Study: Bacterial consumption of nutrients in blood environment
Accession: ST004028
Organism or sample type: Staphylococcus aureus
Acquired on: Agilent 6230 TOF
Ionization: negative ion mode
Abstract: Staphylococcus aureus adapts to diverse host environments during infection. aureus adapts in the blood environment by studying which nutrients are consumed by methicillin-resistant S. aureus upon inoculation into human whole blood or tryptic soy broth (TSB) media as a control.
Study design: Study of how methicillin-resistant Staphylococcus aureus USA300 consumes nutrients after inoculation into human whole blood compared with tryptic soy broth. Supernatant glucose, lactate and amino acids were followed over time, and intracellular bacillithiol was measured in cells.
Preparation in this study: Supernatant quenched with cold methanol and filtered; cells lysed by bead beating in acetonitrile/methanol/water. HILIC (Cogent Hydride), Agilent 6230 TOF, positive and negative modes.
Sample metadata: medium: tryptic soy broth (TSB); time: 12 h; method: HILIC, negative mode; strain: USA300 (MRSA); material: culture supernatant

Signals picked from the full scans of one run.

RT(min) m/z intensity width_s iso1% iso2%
11.73 414.243 8.0e3 7 - -
11.73 492.251 7.8e3 10 - -
11.73 238.931 6.8e3 17 - -
11.73 315.137 6.3e3 7 - -
11.73 361.072 6.2e3 13 - -
11.73 377.193 5.9e3 10 - -
11.73 787.435 5.2e3 4 - -
11.75 339.091 3.7e4 15 17 -
11.75 382.120 3.3e4 9 - -
11.75 89.024 2.5e4 300 - -
11.75 298.150 2.4e4 8 - -
11.75 112.039 2.3e4 21 - -
11.75 463.285 2.3e4 6 28 -
11.75 1158.093 2.2e4 30 35 -
11.75 268.053 2.2e4 19 - -
11.75 808.399 1.6e4 11 54 -
11.75 650.350 1.1e4 9 - -
11.75 317.178 7.5e3 7 - -
11.75 135.028 7.3e3 28 - -
11.75 418.179 6.5e3 6 - -
11.75 577.297 6.4e3 19 - -
11.75 398.244 5.7e3 7 - -
11.75 500.242 5.3e3 5 - -
11.76 352.110 2.9e4 6 - -
11.76 367.154 2.2e4 7 - -
11.76 588.333 1.1e4 10 - -
11.76 476.224 8.6e3 8 - -
11.76 498.217 8.6e3 10 - -
11.76 90.145 7.6e3 8 - -
11.76 301.112 7.4e3 7 - -
11.76 317.173 7.4e3 8 - -
11.76 371.187 7.2e3 5 - -
11.76 291.087 7.0e3 17 - -
11.76 354.167 7.0e3 8 - -
11.76 450.231 6.6e3 5 - -
11.76 274.093 6.4e3 6 - -
11.78 855.492 3.2e4 11 41 17
11.78 454.232 2.6e4 8 31 -
11.78 367.158 2.5e4 8 - -
11.78 210.966 2.0e4 22 - -
11.78 208.932 1.8e4 9 - -
11.78 448.231 1.8e4 11 - -
11.78 490.245 1.8e4 8 34 -
11.78 277.070 1.8e4 19 - -
11.78 353.158 1.7e4 14 - -
11.78 326.146 1.7e4 15 - -
11.78 394.185 1.7e4 12 - -
11.78 600.321 1.3e4 10 37 -
11.78 433.275 1.2e4 4 - -
11.78 279.129 1.2e4 6 - -
11.78 666.293 9.0e3 10 - -
11.78 504.201 8.2e3 8 - -
11.78 616.306 7.8e3 7 - -
11.78 368.111 6.9e3 7 - -
11.78 296.980 6.0e3 59 - -
11.80 408.201 2.7e4 18 - -
11.80 470.226 2.1e4 9 31 -
11.80 355.153 8.5e3 12 - -
11.80 513.301 8.0e3 11 - -
11.80 342.140 7.6e3 19 - -
11.80 350.180 6.7e3 14 - -
11.80 801.364 6.7e3 15 - -
11.80 248.040 6.1e3 20 - -
11.81 346.124 3.9e4 10 - -
11.81 580.204 3.0e4 12 32 -
11.81 504.190 9.0e3 10 - -
11.81 295.118 8.5e3 7 - -
11.81 691.377 8.1e3 8 - -
11.81 332.153 5.9e3 8 - -
11.81 437.186 5.5e3 6 - -
11.81 386.160 5.3e3 9 - -
11.81 396.183 5.2e3 8 - -
11.83 682.326 3.5e4 13 37 19
11.83 502.190 1.9e4 14 - -
11.83 512.219 1.8e4 13 32 21
11.83 889.461 1.2e4 6 49 -
11.83 704.310 1.1e4 16 - -
11.83 323.147 1.0e4 12 - -
11.83 410.196 9.2e3 18 - -
11.83 1064.484 8.0e3 13 70 -
11.83 752.385 8.0e3 11 - -
11.83 911.444 7.7e3 7 - -
11.83 771.280 7.0e3 9 - -
11.83 570.174 6.9e3 10 - -
11.83 426.190 6.5e3 9 - -
11.85 370.088 2.9e4 8 19 -
11.85 424.199 1.4e4 17 - -
11.85 355.086 1.3e4 18 - -
11.85 494.198 1.1e4 8 - -
11.85 701.333 1.1e4 6 - -
11.85 438.077 8.6e3 8 - -
11.85 542.213 7.2e3 12 - -
11.85 503.204 7.1e3 12 - -
11.85 428.048 6.3e3 8 - -
11.85 532.257 6.0e3 18 - -
11.85 378.115 5.4e3 13 - -
11.85 850.345 5.2e3 8 - -
11.86 370.144 2.0e4 16 26 -
11.86 531.261 1.7e4 12 - -
11.86 749.297 1.5e4 10 36 -
11.86 360.059 1.3e4 9 - -
11.86 316.112 1.3e4 11 - -
11.86 1042.503 1.2e4 10 56 -
11.86 354.063 8.9e3 8 - -
11.86 716.323 7.9e3 9 54 -
11.86 632.334 7.3e3 8 - -
11.86 464.205 7.0e3 18 - -
11.88 383.166 1.4e4 5 31 41
11.88 399.167 8.3e3 12 - -
11.88 413.175 5.6e3 4 - -
11.88 296.057 5.3e3 9 - -
11.90 339.137 1.6e4 9 - -
11.90 202.118 1.6e4 14 - -
11.90 616.295 7.5e3 7 - -
11.90 378.186 7.4e3 13 - -
11.91 144.922 4.3e4 43 14 -
11.91 134.890 3.0e4 10 14 41
11.91 211.082 1.1e4 17 - -
11.91 240.092 1.0e4 16 - -
11.91 247.057 5.2e3 26 - -
11.93 369.151 1.2e4 6 - -
11.93 396.114 1.1e4 9 - -
11.93 228.058 8.1e3 6 - -
11.93 629.258 6.5e3 12 - -
11.93 913.457 6.3e3 8 60 -
11.93 325.076 5.3e3 8 - -
11.95 318.097 4.1e4 8 19 39
11.95 520.220 1.0e4 9 - -
11.95 112.937 8.7e3 8 - -
11.95 1021.639 7.1e3 14 - -
11.95 335.063 6.1e3 13 - -
11.95 677.277 5.1e3 7 - -
11.96 176.825 3.3e4 11 - -
11.96 246.851 9.3e3 8 - -
11.96 248.849 9.3e3 9 - -
11.96 175.827 8.2e3 10 - -
11.98 180.861 1.7e4 12 - -
11.98 178.861 1.6e4 12 - -
11.98 182.859 1.2e4 12 - -
11.98 250.849 5.1e3 7 - -
12.00 388.184 1.0e4 15 - -
12.01 134.868 3.8e4 8 - -
12.01 136.867 1.6e4 13 - -
12.01 778.481 1.1e4 15 55 24
12.01 148.949 6.6e3 17 - -
12.01 173.926 5.2e3 24 - -
12.01 184.858 5.1e3 14 - -
12.03 190.928 5.5e3 20 - -
12.05 174.955 3.6e4 14 - -
12.05 164.932 1.8e4 9 - -
12.05 232.916 6.3e3 10 - -
12.06 760.398 2.2e4 13 45 -
12.06 238.858 1.5e4 34 - -
12.06 242.149 5.9e3 12 - -
12.06 128.877 5.2e3 14 - -
12.08 240.855 9.9e3 34 - -
12.08 242.942 9.7e3 17 - -
12.08 126.880 7.9e3 12 - -
12.08 166.924 7.2e3 23 - -
12.08 868.417 7.2e3 12 - -
12.08 165.836 5.4e3 34 - -
12.10 402.198 3.2e4 16 23 -
12.10 647.334 9.8e3 11 42 -
12.10 516.273 8.4e3 13 - -
12.11 519.269 1.6e4 15 42 45
12.11 541.252 1.2e4 15 - -
12.11 551.280 9.0e3 15 - -
12.11 520.199 7.3e3 12 - -
12.11 721.384 6.1e3 16 - -
12.11 452.212 5.2e3 15 - -
12.13 384.224 4.2e4 12 23 -
12.13 237.983 3.5e4 43 12 -
12.13 800.429 2.1e4 12 50 17
12.13 995.494 1.7e4 10 61 24
12.13 498.216 1.2e4 14 41 -
12.13 858.388 1.1e4 11 51 53
12.13 836.413 1.1e4 14 54 45
12.13 606.284 9.2e3 40 - -
12.13 597.281 6.3e3 12 - -
12.13 302.133 5.4e3 6 - -
12.15 420.201 2.7e4 14 29 39
12.15 748.313 9.0e3 7 46 -
12.15 442.184 7.8e3 15 33 -
12.15 622.321 5.9e3 14 - -
12.16 523.324 4.6e4 13 31 6
12.16 559.300 2.0e4 14 38 39
12.16 581.277 1.1e4 16 36 75
12.16 591.309 7.2e3 12 - -
12.16 187.860 7.1e3 33 - -
12.16 849.358 6.9e3 5 41 -
12.16 637.315 6.8e3 15 52 -
12.18 259.140 9.2e3 10 - -
12.18 287.090 6.9e3 18 - -
12.18 236.967 6.0e3 44 - -
12.18 325.126 5.3e3 13 - -
12.20 295.112 1.3e4 13 20 47
12.20 502.225 7.6e3 10 - -
12.20 491.239 6.7e3 15 49 -
12.20 659.298 5.1e3 12 - -
12.23 251.113 1.6e4 16 - -
12.23 598.285 5.1e3 11 - -
12.25 360.187 2.4e4 10 21 -
12.25 273.156 1.2e4 9 - -
12.25 349.163 1.0e4 12 - -
12.25 537.264 8.7e3 15 - -
12.25 111.873 6.5e3 10 - -
12.25 366.152 6.0e3 9 - -
12.25 567.247 6.0e3 14 - -
12.25 645.340 5.7e3 16 - -
12.26 396.164 2.4e4 10 20 39
12.26 740.333 2.0e4 9 46 18
12.26 309.132 1.9e4 8 - -
12.26 527.236 1.4e4 14 - -
12.26 497.182 8.5e3 7 - -
12.26 798.291 7.8e3 11 41 48
12.26 410.181 6.7e3 13 - -
12.26 505.252 6.3e3 14 - -
12.26 707.372 6.2e3 12 - -
12.26 311.136 6.1e3 10 - -
12.28 546.279 1.2e4 13 29 -
12.28 693.332 1.1e4 9 45 -
12.30 829.382 6.1e3 10 69 -
12.30 529.235 5.8e3 14 44 -
12.31 134.890 2.9e4 20 - -
12.31 112.937 9.7e3 10 - -
12.31 182.030 5.8e3 46 - -
12.31 624.368 5.4e3 15 - -
12.33 136.886 1.2e4 28 - -
12.33 267.122 7.1e3 14 - -
12.35 116.927 8.1e3 59 - -
12.35 631.327 6.7e3 12 - -
12.35 543.285 6.6e3 8 46 -
12.35 797.278 5.9e3 8 - -
12.36 735.295 2.8e4 8 36 38
12.36 745.324 1.1e4 8 58 -
12.36 483.199 8.9e3 9 - -
12.36 775.304 7.5e3 8 45 31
12.36 915.435 7.3e3 7 46 -
12.36 762.349 6.3e3 7 51 -
12.36 937.417 5.8e3 8 56 -
12.36 803.285 5.7e3 8 - -
12.36 813.309 5.1e3 7 - -
12.38 793.255 6.8e3 8 47 79
12.38 524.221 6.5e3 8 36 -
12.41 257.818 2.9e4 16 - -
12.41 136.862 1.5e4 31 - -
12.41 153.867 9.5e3 19 - -
12.41 199.804 5.7e3 20 - -
12.41 315.832 5.4e3 17 - -
12.43 255.821 2.6e4 18 - -
12.43 309.086 2.3e4 10 18 36
12.43 1080.604 1.8e4 6 53 25
12.43 259.815 1.0e4 18 - -
12.43 205.839 8.8e3 26 - -
12.43 1021.647 7.6e3 13 - -
12.43 1037.997 6.8e3 34 - -
12.43 1138.563 5.8e3 6 80 63
12.45 132.867 3.9e4 51 - -
12.45 158.845 3.6e4 33 - -
12.45 166.832 2.2e4 33 14 -
12.45 387.102 1.7e4 12 18 -
12.45 197.807 1.1e4 15 - -
12.45 207.835 9.4e3 21 - -
12.45 83.975 8.8e3 37 - -
12.45 195.810 8.3e3 21 - -
12.45 155.865 5.8e3 31 - -
12.46 163.895 1.2e4 40 - -
12.48 134.865 4.2e4 32 - -
12.50 155.011 2.3e4 41 - -
12.50 132.951 1.6e4 49 - -
12.51 310.150 1.4e4 8 23 -
12.51 826.405 1.0e4 6 51 -
12.51 429.167 6.0e3 6 - -
12.53 502.244 2.9e4 8 27 15
12.53 521.248 5.9e3 5 - -
12.53 660.304 5.5e3 6 - -
12.55 630.345 2.9e4 5 35 -
12.55 98.957 1.5e4 24 - -
12.55 652.327 1.3e4 4 - -
12.55 420.199 5.7e3 5 - -
12.56 771.374 1.5e4 5 43 -
12.58 413.065 1.9e4 5 - -
12.58 357.038 1.2e4 21 - -
12.58 90.139 9.2e3 19 - -
12.58 157.009 9.2e3 34 - -
12.58 337.050 7.9e3 6 - -
12.58 537.172 7.0e3 7 - -
12.58 592.282 6.1e3 4 - -
12.58 540.189 5.6e3 5 - -
12.58 137.005 5.4e3 38 - -
12.60 460.222 2.6e4 6 26 -
12.60 335.057 2.5e4 17 - -
12.60 491.082 1.3e4 5 - -
12.60 263.095 1.3e4 6 - -
12.60 222.902 6.0e3 12 - -
12.60 615.188 5.7e3 6 - -
12.60 414.993 5.2e3 17 - -
12.61 164.945 3.7e4 21 - -
12.61 208.932 1.8e4 9 - -
12.61 306.928 7.5e3 19 - -
12.61 355.005 5.8e3 20 - -
12.63 232.931 9.3e3 12 - -
12.63 353.008 7.2e3 25 - -
12.63 531.260 6.2e3 5 - -
12.65 475.191 6.7e3 31 - -
12.66 630.346 9.4e3 4 - -
12.66 743.330 7.7e3 5 - -
12.68 660.807 3.8e4 5 63 -
12.68 671.798 2.3e4 6 68 -
12.68 682.790 1.3e4 6 88 -
12.70 589.279 1.2e4 4 - -
12.70 693.779 7.0e3 6 74 -
12.70 600.270 6.3e3 5 - -
12.71 816.441 5.3e3 4 - -
12.73 291.120 3.7e4 4 - -
12.73 444.209 2.2e4 5 25 -
12.73 799.377 1.2e4 4 - -
12.73 1158.093 1.0e4 22 - -
12.75 629.361 4.5e4 5 - -
12.75 520.255 4.1e4 4 35 -
12.75 823.392 2.4e4 5 48 -
12.75 892.396 2.1e4 5 48 -
12.75 674.324 1.9e4 7 40 -
12.75 581.305 1.7e4 4 - -
12.75 742.445 1.2e4 4 - -
12.75 588.335 1.1e4 4 - -
12.75 783.381 9.0e3 4 - -
12.75 845.374 7.4e3 4 - -
12.75 757.332 5.6e3 4 - -
12.76 418.131 1.6e4 4 - -
12.76 350.144 1.0e4 5 - -
12.76 557.293 1.0e4 5 - -
12.76 340.115 9.3e3 6 - -
12.76 883.410 9.1e3 6 - -
12.76 884.455 8.8e3 5 - -
12.76 565.323 7.0e3 4 - -
12.76 404.205 5.1e3 4 - -
12.78 431.217 4.4e4 5 26 34
12.78 509.279 2.8e4 6 - -
12.78 381.224 2.4e4 4 - -
12.78 473.308 1.8e4 3 - -
12.78 417.201 1.7e4 4 - -
12.78 475.287 1.6e4 5 - -
12.78 511.276 1.6e4 5 - -
12.78 383.204 1.4e4 5 - -
12.78 435.244 1.3e4 4 - -
12.78 525.278 9.2e3 4 - -
12.78 639.296 6.8e3 8 - -
12.80 410.216 3.9e4 4 24 16
12.80 530.294 3.7e4 4 - -
12.80 309.168 2.7e4 4 - -
12.80 422.253 1.9e4 4 - -
12.80 273.192 1.6e4 4 - -
12.80 579.324 1.5e4 5 - -
12.80 154.972 1.4e4 13 - -
12.80 409.167 1.1e4 4 - -
12.80 387.185 1.1e4 4 - -
12.80 408.235 1.0e4 4 - -
12.80 389.169 8.4e3 5 - -
12.80 628.273 8.3e3 5 - -
12.80 311.166 7.8e3 4 - -
12.80 424.247 6.4e3 4 - -
12.80 353.192 6.3e3 4 - -
12.80 374.240 5.7e3 4 - -
12.80 559.281 5.2e3 5 - -
12.81 446.191 2.4e4 4 27 35
12.81 606.288 1.3e4 5 - -
12.81 204.969 1.0e4 35 - -
12.81 550.256 9.7e3 6 - -
12.81 593.339 8.9e3 4 43 -
12.81 380.205 6.5e3 4 - -
12.81 772.401 6.0e3 5 - -
12.81 137.003 5.2e3 12 - -
12.83 342.179 4.5e4 4 16 40
12.83 420.195 4.3e4 5 - -
12.83 210.964 1.2e4 8 - -
12.83 572.321 6.0e3 6 - -
12.85 170.833 2.2e4 9 - -
12.85 172.830 1.8e4 10 - -
12.85 168.835 1.4e4 9 - -
12.85 528.269 1.2e4 7 40 -
12.85 103.975 5.8e3 59 - -
12.85 154.911 5.2e3 9 - -
12.86 805.432 2.0e4 5 46 -
12.86 758.439 7.2e3 4 - -
12.86 677.368 5.6e3 12 56 -
12.88 574.191 1.5e4 5 30 41
12.88 754.330 9.2e3 6 40 -
12.88 434.227 9.1e3 5 - -
12.88 584.220 6.3e3 5 - -
12.88 630.224 5.5e3 4 - -
12.90 705.233 7.1e3 4 - -
12.90 388.173 6.5e3 5 - -
12.90 632.150 5.2e3 4 - -
12.95 757.455 8.1e3 4 41 -
12.98 663.268 9.1e3 5 42 -
12.98 111.877 6.8e3 12 - -
13.00 1011.508 2.2e4 5 57 26
13.00 485.226 1.7e4 4 - -
13.00 838.454 8.2e3 7 131 -
